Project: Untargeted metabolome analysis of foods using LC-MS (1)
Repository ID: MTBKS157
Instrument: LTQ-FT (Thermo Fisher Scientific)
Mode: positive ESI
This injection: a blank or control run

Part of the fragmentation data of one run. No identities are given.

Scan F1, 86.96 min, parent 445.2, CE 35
196.7,17
208.2,10
211.1,17
259.3,14
265.4,13
270.3,17
293.8,10
303.1,23
314.4,25
315.3,11
316.8,10
326.9,10
331.0,27
341.2,42
357.4,12
359.1,11
371.7,32
380.7,14
387.3,18
389.3,25
396.4,14
399.6,9
411.5,20
413.3,15
417.6,10
424.6,20
427.2,100
429.1,28

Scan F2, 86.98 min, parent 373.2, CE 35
118.9,6
151.3,11
183.0,3
265.2,13
279.4,14
319.2,13
339.6,13
355.4,100
356.2,6

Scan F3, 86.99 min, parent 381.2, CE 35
153.5,8
197.2,4
239.3,3
267.3,15
275.2,6
294.2,14
297.1,4
309.4,17
321.0,3
337.4,10
363.3,100
364.6,6

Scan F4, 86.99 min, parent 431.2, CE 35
185.1,14
192.3,50
197.1,18
219.2,11
223.4,68
227.0,10
227.7,22
249.1,18
253.4,24
255.1,10
269.2,57
283.1,23
309.1,63
311.6,42
312.5,29
321.3,23
337.3,24
343.1,23
345.5,15
359.7,41
364.3,13
367.5,41
374.2,43
381.5,25
385.3,36
397.3,100
407.9,15
413.5,71

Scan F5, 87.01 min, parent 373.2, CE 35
145.3,8
147.0,55
172.6,7
197.2,9
229.1,18
241.0,9
255.2,17
259.2,15
273.4,6
281.5,15
288.5,7
337.6,5
355.2,100
356.2,6

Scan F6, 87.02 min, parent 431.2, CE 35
139.0,9
152.1,12
155.0,6
156.9,11
197.0,8
200.9,7
208.7,12
213.7,7
255.4,19
263.0,12
265.5,15
277.3,6
301.4,10
315.2,6
321.5,17
323.5,23
329.3,11
342.1,6
342.9,13
353.3,50
357.1,18
379.2,14
382.1,10
385.2,10
395.5,8
397.4,9
399.0,8
413.4,100

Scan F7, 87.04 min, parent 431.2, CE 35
157.0,10
198.5,11
218.2,16
226.9,27
230.9,21
240.0,20
259.3,12
267.1,9
273.3,17
277.1,12
283.3,11
291.3,11
297.0,14
309.2,22
311.1,37
321.2,41
329.4,13
341.5,13
371.3,58
373.2,12
375.2,10
381.4,12
385.3,14
394.5,10
397.2,100
412.4,26
413.3,84
414.3,32

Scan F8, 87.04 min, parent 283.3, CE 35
81.1,3
95.0,3
101.0,6
106.9,7
109.0,2
114.9,3
120.9,8
123.1,2
124.7,3
135.1,5
137.1,5
149.1,6
165.2,2
169.1,5
176.9,10
183.1,3
199.3,4
205.1,5
210.9,3
223.2,2
225.1,24
239.1,6
241.7,4
247.3,35
265.1,100
265.8,6

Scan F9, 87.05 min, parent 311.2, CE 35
168.8,2
177.2,2
182.9,8
235.3,3
255.2,3
273.2,2
281.3,4
294.6,17
295.3,100
304.3,3

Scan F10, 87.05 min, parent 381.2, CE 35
251.2,3
267.1,2
271.5,2
297.1,3
305.8,5
319.1,3
335.4,7
337.3,4
340.3,5
344.1,3
345.4,2
363.4,100
364.3,7

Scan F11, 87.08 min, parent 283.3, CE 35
94.9,6
99.0,2
101.0,4
109.1,3
115.1,8
121.1,5
135.2,7
151.0,4
163.1,4
165.1,5
169.0,3
183.1,4
185.3,2
191.2,7
199.2,3
205.3,5
211.3,2
223.5,4
225.0,19
239.3,2
240.2,2
247.2,28
265.2,100

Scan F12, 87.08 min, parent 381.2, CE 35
253.0,3
279.2,2
293.1,17
295.1,3
325.1,9
335.4,12
347.3,10
349.6,4
353.1,7
363.3,100

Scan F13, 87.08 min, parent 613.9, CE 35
221.3,50
237.0,73
243.2,18
269.9,39
307.4,64
344.2,33
359.1,55
365.3,55
499.7,34
503.8,41
511.7,18
514.7,85
562.5,89
567.3,68
568.2,17
571.1,12
590.7,21
595.8,100
596.5,35
600.9,81

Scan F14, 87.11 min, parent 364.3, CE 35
159.0,11
169.4,13
171.1,23
211.0,12
219.0,21
221.1,21
225.2,12
231.3,15
235.3,47
237.2,17
241.3,8
265.3,10
271.2,11
287.2,18
294.3,11
295.5,7
296.5,7
298.9,8
317.5,7
321.5,10
327.7,8
328.5,16
329.3,7
333.1,9
345.2,20
346.4,100
347.3,53
353.5,17

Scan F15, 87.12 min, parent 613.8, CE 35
219.3,29
227.0,8
265.3,21
314.3,11
345.2,8
408.2,33
431.5,20
439.8,21
456.0,34
509.0,16
521.0,44
539.2,8
541.4,8
554.6,21
567.2,37
576.3,13
594.8,28
595.9,100
597.7,12

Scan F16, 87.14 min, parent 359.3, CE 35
247.3,4
251.3,25
265.3,12
323.3,7
341.3,100

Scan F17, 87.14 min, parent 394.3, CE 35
96.4,4
144.1,5
159.1,5
173.2,4
195.0,3
196.8,7
207.1,8
213.0,7
239.1,6
253.0,4
319.4,11
327.0,11
341.3,26
348.4,8
352.8,19
358.9,9
362.9,8
376.2,100
377.3,25
383.2,4
385.1,10

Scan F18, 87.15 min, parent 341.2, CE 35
248.8,2
297.5,3
300.8,3
307.3,3
325.2,100

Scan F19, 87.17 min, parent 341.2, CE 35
107.0,2
123.0,2
211.0,3
245.3,3
247.3,7
299.3,4
305.3,8
323.3,100

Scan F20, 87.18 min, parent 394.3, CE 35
103.2,41
152.0,29
237.2,36
283.5,62
341.4,100
345.1,29
376.1,18

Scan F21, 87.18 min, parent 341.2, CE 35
155.2,2
247.2,3
249.2,8
269.4,3
301.2,10
307.3,3
325.3,100

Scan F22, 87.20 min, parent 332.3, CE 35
143.9,100
162.8,10
173.1,25
197.1,58
215.2,12
241.2,92
251.3,17
261.1,72
279.5,80
296.1,45
297.4,11
308.9,12
313.7,40
315.0,59
322.7,24

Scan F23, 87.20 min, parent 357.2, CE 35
247.4,3
251.3,23
265.3,7
310.3,3
315.4,3
323.4,8
341.3,100
342.2,4

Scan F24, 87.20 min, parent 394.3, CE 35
168.8,13
173.0,31
185.0,15
194.9,24
199.1,13
208.2,24
221.1,15
227.0,63
228.2,11
229.2,15
233.3,23
235.4,64
237.2,60
254.2,17
259.1,12
262.8,8
282.1,9
285.0,12
291.2,33
313.6,47
336.5,11
341.4,100
345.1,44
346.2,29
348.8,79
350.3,18
376.1,89
377.3,21

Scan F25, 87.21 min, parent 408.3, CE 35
169.0,35
201.0,16
265.3,51
355.3,21
380.2,16
390.9,100

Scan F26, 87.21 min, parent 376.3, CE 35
169.0,3
228.5,13
255.2,8
260.7,3
267.1,7
269.0,3
291.4,9
299.1,4
302.2,2
309.1,5
311.0,5
316.1,2
323.3,2
327.2,20
338.9,7
341.2,100
345.1,5
358.3,22
359.1,7

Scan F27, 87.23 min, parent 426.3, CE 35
129.0,10
185.3,13
269.0,7
282.0,8
312.1,9
324.3,6
339.7,13
352.0,4
380.2,24
382.8,27
390.4,13
408.1,100
408.7,5

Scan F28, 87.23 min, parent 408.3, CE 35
161.1,27
194.1,21
203.4,8
221.9,10
229.0,10
237.1,30
238.2,9
258.1,10
299.0,6
343.2,8
390.4,44
391.1,100

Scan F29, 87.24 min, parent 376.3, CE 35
158.8,6
161.3,4
170.9,3
183.2,10
184.4,4
192.9,4
196.1,4
211.1,3
213.1,9
227.3,4
230.2,4
247.1,5
255.2,13
264.0,5
266.3,4
269.2,6
281.3,5
297.1,7
309.4,18
323.2,4
327.2,9
331.0,4
340.7,19
341.3,100
345.1,18
358.1,38
358.9,55
359.6,5

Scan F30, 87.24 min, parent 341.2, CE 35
120.8,3
137.3,4
169.0,3
175.1,3
179.3,2
193.2,4
247.2,4
249.4,3
260.4,3
281.2,3
285.2,4
306.8,9
325.3,100
326.3,2
